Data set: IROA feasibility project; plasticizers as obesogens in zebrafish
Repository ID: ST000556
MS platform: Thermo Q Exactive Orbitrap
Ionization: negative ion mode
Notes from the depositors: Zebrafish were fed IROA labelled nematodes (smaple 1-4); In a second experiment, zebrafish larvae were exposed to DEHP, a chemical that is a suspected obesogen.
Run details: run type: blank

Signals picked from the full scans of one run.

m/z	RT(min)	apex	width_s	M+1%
194.082	13.31	5.5e5	3	10
85.004	13.40	1.4e5	4	-
325.185	13.43	9.2e4	14	-
85.004	13.45	1.3e5	10	-
293.179	13.52	1.2e5	4	17
277.144	13.55	6.4e5	2	18
85.004	13.65	1.2e5	4	-
85.004	13.69	1.1e5	2	-
325.185	13.76	8.5e4	7	25
85.004	13.78	1.1e5	4	-
165.041	13.90	7.1e5	3	-
221.154	13.98	6.3e5	3	16
85.004	14.07	1.1e5	10	-
233.155	14.21	5.9e5	3	16
299.259	14.27	1.3e5	3	20
235.170	14.30	1.4e5	3	17
92.025	14.32	8.2e4	12	-
239.068	14.33	4.2e5	3	10
299.259	14.36	9.7e4	3	20
299.259	14.46	4.2e5	3	19
92.025	14.52	9.0e4	3	-
299.259	14.59	3.4e5	2	21
146.939	14.61	1.3e5	590	-
239.059	14.82	9.3e5	3	-
223.028	14.82	1.3e5	3	-
92.025	14.82	1.0e5	18	-
165.041	14.83	2.6e5	3	-
240.059	14.83	1.5e5	3	-
241.055	14.83	9.5e4	3	13
92.025	14.85	9.4e4	2	-
92.025	14.93	1.1e5	5	6
92.025	14.96	1.0e5	1	-
802.558	15.12	1.3e5	193	-
828.577	15.16	1.4e5	189	-
250.145	15.24	3.2e5	3	16
92.025	15.37	1.3e5	27	-
92.025	15.43	1.1e5	2	7
92.025	15.60	1.3e5	11	-
239.059	15.68	8.9e5	3	-
313.078	15.68	4.3e5	4	28
240.059	15.68	1.5e5	3	-
223.028	15.68	1.2e5	3	-
241.055	15.68	8.7e4	3	15
106.041	15.90	5.3e5	7	6
92.025	15.97	1.5e5	29	-
533.182	16.23	2.3e5	5	31
92.025	16.35	1.3e5	3	-
283.263	16.37	8.5e4	8	19
92.025	16.45	1.2e5	2	8
92.025	16.59	1.5e5	9	-
313.078	16.69	5.6e5	3	25
165.041	16.69	3.4e5	6	-
655.160	16.69	9.3e4	3	58
119.947	16.87	1.3e5	29	-
135.971	16.90	2.0e5	122	-
146.966	16.91	2.2e5	227	-
878.589	16.91	9.7e4	31	-
384.937	16.93	9.3e4	225	-
238.931	16.94	1.1e5	116	-
306.918	16.94	9.8e4	109	-
180.973	16.95	2.2e5	579	-
104.954	16.97	1.2e5	119	-
316.947	16.98	1.6e5	242	-
112.985	16.98	4.4e6	618	2
129.976	16.98	2.8e5	222	-
248.960	16.98	2.6e5	255	-
149.994	16.98	1.1e5	117	-
110.036	17.02	2.5e6	2	4
147.031	17.02	9.7e5	3	-
103.017	17.02	8.9e5	1	-
99.020	17.02	7.5e5	3	5
149.046	17.02	6.7e5	2	-
124.015	17.02	5.5e5	2	5
161.047	17.02	4.4e5	3	-
146.047	17.02	4.1e5	2	-
123.031	17.02	3.9e5	2	-
109.028	17.02	3.2e5	3	-
108.056	17.02	3.0e5	4	-
197.058	17.02	2.8e5	2	-
160.063	17.02	2.4e5	3	-
159.055	17.02	2.4e5	3	-
186.078	17.02	1.6e5	2	-
82.040	17.02	1.5e5	2	-
163.063	17.02	1.4e5	2	-
148.040	17.02	1.3e5	2	-
174.079	17.02	1.2e5	2	-
88.006	17.02	1.2e5	1	-
93.020	17.02	1.2e5	1	-
175.062	17.02	1.2e5	3	-
123.044	17.02	1.2e5	2	-
137.047	17.02	1.1e5	3	-
211.073	17.02	1.1e5	3	-
200.058	17.02	1.0e5	3	-
148.063	17.02	8.4e4	2	-
131.036	17.02	1.1e7	3	6
106.041	17.02	6.6e6	4	6
122.036	17.02	2.7e6	4	5
107.036	17.02	1.8e6	3	4
133.052	17.02	1.7e6	3	-
158.047	17.02	9.2e5	3	-
170.047	17.02	9.2e5	3	-
172.063	17.02	8.3e5	3	4
120.057	17.02	7.6e5	4	7
120.044	17.02	6.2e5	4	6
119.036	17.02	6.1e5	5	-
135.031	17.02	4.5e5	2	4
121.052	17.02	3.5e5	3	-
134.059	17.02	3.5e5	2	7
147.068	17.02	3.2e5	3	-
136.052	17.02	3.0e5	3	8
124.051	17.02	2.9e5	3	-
199.073	17.02	1.3e5	2	-
146.055	17.02	1.2e5	4	-
135.068	17.02	1.2e5	2	-
185.058	17.02	1.2e5	3	-
176.058	17.02	1.1e5	2	-
173.071	17.02	9.3e4	2	-
150.055	17.02	8.9e4	2	-
184.063	17.02	3.7e5	4	-
183.043	17.02	1.6e5	3	-
171.056	17.02	1.5e5	4	-
138.031	17.02	1.4e5	2	-
97.040	17.02	1.4e5	3	-
186.042	17.02	1.2e5	2	-
171.044	17.02	1.1e5	3	-
136.015	17.02	1.0e5	3	-
209.058	17.02	1.0e5	3	-
160.027	17.02	9.0e4	2	-
159.043	17.02	8.5e4	3	-
116.025	17.03	5.9e6	5	6
90.009	17.03	5.6e6	5	4
141.021	17.03	2.0e6	3	-
130.041	17.03	1.7e6	4	-
108.020	17.03	1.4e6	4	4
155.036	17.03	1.1e6	3	-
121.028	17.03	1.0e6	5	-
157.052	17.03	1.0e6	4	-
118.005	17.03	9.3e5	2	5
134.036	17.03	8.9e5	4	7
93.009	17.03	8.7e5	5	4
132.020	17.03	7.7e5	3	5
156.032	17.03	7.3e5	3	-
142.016	17.03	6.9e5	3	-
102.009	17.03	5.8e5	3	-
107.025	17.03	5.5e5	4	-
107.012	17.03	4.0e5	4	-
132.032	17.03	3.6e5	3	-
159.031	17.03	3.6e5	3	-
104.013	17.03	3.5e5	5	-
146.036	17.03	3.5e5	3	-
182.047	17.03	3.3e5	3	-
168.032	17.03	3.1e5	3	-
144.032	17.03	3.1e5	4	-
79.017	17.03	3.1e5	6	-
169.051	17.03	3.0e5	3	-
88.006	17.03	3.0e5	1	-
144.056	17.03	2.8e5	3	-
145.016	17.03	2.7e5	3	-
169.039	17.03	2.5e5	4	-
109.004	17.03	2.4e5	5	-
93.020	17.03	2.3e5	1	-
94.004	17.03	2.2e5	4	-
158.036	17.03	2.2e5	3	-
173.046	17.03	2.2e5	3	-
196.063	17.03	2.0e5	3	-
183.055	17.03	1.9e5	4	-
156.044	17.03	1.8e5	4	-
146.023	17.03	1.7e5	3	-
171.067	17.03	1.6e5	4	-
148.051	17.03	1.6e5	3	-
155.024	17.03	1.6e5	4	-
102.022	17.03	1.5e5	2	-
121.041	17.03	1.4e5	5	-
194.047	17.03	1.4e5	2	-
80.025	17.03	1.4e5	4	-
171.032	17.03	1.4e5	2	-
125.035	17.03	1.2e5	6	-
135.020	17.03	1.1e5	2	-
195.042	17.03	9.2e4	3	-
160.052	17.03	8.9e4	2	-
208.063	17.03	8.5e4	1	-
132.056	17.03	4.6e5	5	-
159.067	17.03	3.9e5	4	-
133.015	17.03	3.0e5	3	7
158.060	17.03	2.8e5	5	-
150.031	17.03	2.5e5	4	6
96.032	17.03	1.7e5	2	-
135.044	17.03	1.7e5	4	-
134.055	17.03	1.1e5	4	-
146.060	17.03	9.1e4	4	-
83.025	17.03	1.0e7	4	3
92.025	17.03	5.0e6	5	4
117.021	17.03	3.9e6	4	6
118.041	17.03	2.6e6	5	6
120.020	17.03	2.1e6	6	-
145.052	17.03	1.9e6	4	-
130.028	17.03	1.8e6	5	-
105.033	17.03	1.8e6	5	-
144.044	17.03	1.6e6	5	-
119.049	17.03	1.6e6	6	6
143.036	17.03	1.3e6	4	-
104.025	17.03	1.1e6	5	-
82.017	17.03	5.6e5	5	-
80.001	17.03	5.1e5	6	-
95.025	17.03	4.5e5	4	-
132.044	17.03	4.0e5	5	-
109.040	17.03	2.5e5	5	-
129.021	17.03	2.2e5	3	-
160.039	17.03	1.7e5	3	-
157.040	17.03	1.4e5	4	-
94.041	17.03	1.3e5	6	-
124.028	17.04	3.3e5	6	7
93.033	17.04	3.1e5	5	-
123.020	17.04	2.1e5	9	-
77.014	17.04	9.3e4	5	-
89.014	17.05	2.8e6	4	-
114.010	17.05	1.7e6	1	9
103.017	17.05	1.6e6	4	-
140.025	17.05	1.2e6	1	-
91.030	17.05	1.0e6	6	-
129.033	17.05	9.8e5	3	-
128.025	17.05	8.6e5	1	8
128.013	17.05	8.2e5	1	-
115.030	17.05	8.1e5	1	-
142.041	17.05	7.1e5	3	-
117.033	17.05	6.6e5	5	-
113.014	17.05	6.6e5	1	7
127.017	17.05	5.6e5	1	-
88.006	17.05	5.1e5	4	-
144.020	17.05	4.8e5	1	-
167.036	17.05	4.6e5	1	-
154.029	17.05	4.6e5	3	-
142.028	17.05	4.4e5	3	-
79.029	17.05	4.3e5	6	-
106.017	17.05	4.0e5	4	-
165.020	17.05	3.8e5	1	-
166.016	17.05	3.3e5	1	-
168.044	17.05	2.9e5	2	-
154.041	17.05	2.8e5	1	-
140.013	17.05	2.8e5	1	-
102.022	17.05	2.7e5	1	-
180.032	17.05	2.6e5	1	-
145.028	17.05	2.6e5	3	-
121.004	17.05	2.5e5	4	-
181.052	17.05	2.4e5	1	-
138.010	17.05	2.3e5	1	-
143.049	17.05	1.9e5	4	-
179.036	17.05	1.8e5	1	-
126.010	17.05	1.7e5	1	-
104.001	17.05	1.4e5	1	-
153.020	17.05	1.3e5	1	-
153.033	17.05	1.3e5	1	-
192.032	17.05	1.3e5	1	-
141.033	17.05	1.2e5	1	-
112.006	17.05	1.2e5	1	-
206.047	17.05	1.1e5	1	-
156.056	17.05	1.1e5	3	-
152.025	17.05	1.0e5	1	-
193.040	17.05	9.9e4	1	-
126.022	17.05	9.7e4	1	-
147.020	17.05	9.6e4	1	-
191.036	17.05	9.4e4	2	-
139.030	17.05	9.4e4	2	-
167.025	17.05	8.8e4	1	-
111.020	17.08	3.9e5	5	-
78.022	17.08	2.2e5	6	-
121.024	17.08	1.1e5	7	-
97.004	17.09	3.6e5	6	-
96.032	17.09	9.7e4	3	-
87.020	17.10	9.9e4	5	-
85.004	17.10	1.5e5	8	2
